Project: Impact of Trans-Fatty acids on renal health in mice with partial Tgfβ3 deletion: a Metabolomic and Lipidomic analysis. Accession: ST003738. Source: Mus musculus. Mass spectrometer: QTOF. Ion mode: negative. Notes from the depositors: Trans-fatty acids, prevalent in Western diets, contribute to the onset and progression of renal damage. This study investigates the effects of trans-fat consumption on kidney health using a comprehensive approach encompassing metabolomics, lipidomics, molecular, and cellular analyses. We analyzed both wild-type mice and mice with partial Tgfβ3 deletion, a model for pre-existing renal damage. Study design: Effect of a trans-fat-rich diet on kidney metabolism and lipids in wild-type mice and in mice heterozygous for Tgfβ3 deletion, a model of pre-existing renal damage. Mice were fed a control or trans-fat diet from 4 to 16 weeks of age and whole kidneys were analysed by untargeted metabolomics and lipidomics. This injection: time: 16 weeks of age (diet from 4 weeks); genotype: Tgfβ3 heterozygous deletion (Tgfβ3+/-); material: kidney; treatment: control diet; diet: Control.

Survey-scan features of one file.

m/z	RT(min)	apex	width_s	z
774.556	19.03	5.3e3	12	1
760.607	19.03	4.7e3	12	1
712.646	19.11	7.3e3	12	1
680.620	19.16	1.2e4	13	1
373.954	19.48	4.8e3	223	-
928.681	19.68	8.3e3	50	1
859.692	19.71	1.4e5	41	1
927.678	19.73	1.6e4	48	-
995.664	19.76	5.2e3	49	-
793.552	19.81	1.8e4	11	1
783.523	19.81	1.0e4	11	1
684.606	19.81	8.6e3	11	1
711.626	19.81	8.1e3	11	1
776.572	19.81	4.3e3	11	1
694.637	19.83	1.3e5	10	1
235.927	20.53	5.8e3	49	-
101.950	21.61	6.9e3	6	-
100.934	21.68	2.3e4	1078	-
144.992	22.60	6.4e3	126	-
394.976	22.68	6.2e3	126	1
244.985	22.70	7.0e3	87	1
344.979	22.71	7.1e3	61	-
392.976	22.73	5.9e3	146	-
330.980	22.75	1.8e5	123	1
118.993	22.75	4.9e3	259	-
380.977	22.76	8.7e4	252	-
580.964	22.76	3.3e4	538	-
292.983	22.76	1.9e4	107	-
342.980	22.76	7.8e3	143	-
531.970	22.76	5.5e3	434	-
442.973	22.76	5.4e3	154	-
430.973	22.78	7.1e4	412	-
544.966	22.78	1.2e4	490	-
612.956	22.78	4.8e3	45	-
480.970	22.80	5.9e4	486	1
644.959	22.81	2.2e4	515	1
444.972	22.81	4.8e3	223	-
594.963	22.83	1.7e4	483	-
494.969	22.83	7.9e3	282	-
431.977	22.83	6.8e3	261	-
381.981	22.86	7.2e3	261	-
581.967	22.86	4.6e3	302	-
530.967	22.90	4.7e4	489	-
694.956	22.96	2.4e4	549	-
156.997	23.00	1.0e4	127	-
630.960	23.01	2.5e4	595	-
744.952	23.05	2.5e4	561	-
168.989	23.05	4.3e3	470	-
680.957	23.25	2.0e4	750	-
795.952	23.63	4.4e3	508	-
248.961	23.68	5.2e3	512	-
119.036	24.11	6.4e3	952	-
794.949	24.21	2.4e4	611	-
304.913	24.23	5.7e3	690	-
242.943	24.86	6.0e3	583	-
101.941	25.20	1.5e4	805	-
112.986	25.21	1.8e4	769	1
844.946	25.23	2.3e4	581	-
235.927	25.25	9.5e3	725	-
845.948	25.96	4.5e3	484	-
91.913	25.98	6.0e3	514	-
125.873	26.88	8.5e3	491	-
127.870	26.90	6.0e3	483	-
88.970	27.05	4.4e3	826	-
98.955	29.05	5.6e3	663	-
383.982	30.06	6.4e3	309	-
136.984	31.49	7.3e3	138	-
132.960	31.73	4.6e3	804	-
512.961	31.74	5.3e3	110	-
244.985	31.76	1.3e4	105	-
562.958	31.81	5.3e3	102	-
294.984	31.84	7.0e3	127	-
967.002	32.34	1.6e4	1276	-
162.893	32.41	5.6e3	44	-
160.893	32.46	4.5e3	40	-
102.933	32.49	7.0e3	35	-
966.001	32.51	8.8e4	1269	-
257.919	32.53	4.8e3	276	-
130.944	32.64	4.5e3	274	-
121.029	32.68	1.5e4	8	1
93.035	32.68	6.2e3	10	-
92.027	32.68	5.1e3	8	-
204.941	32.68	4.4e3	41	-
145.940	32.69	3.2e4	165	-
101.951	32.69	3.1e4	211	-
242.986	32.69	2.9e4	170	-
189.932	32.69	2.4e4	47	-
289.087	32.69	1.6e4	9	-
347.093	32.69	8.5e3	8	1
334.865	32.69	8.4e3	15	-
335.862	32.69	6.8e3	17	-
57.962	32.69	6.0e3	58	-
197.060	32.69	5.5e3	8	-
192.989	32.71	3.6e4	64	1
213.055	32.71	1.5e4	8	1
319.889	32.71	1.5e4	7	-
320.887	32.71	6.9e3	15	-
288.936	32.71	5.3e3	6	-
303.911	32.71	5.0e3	10	-
174.956	32.73	5.1e4	6	1
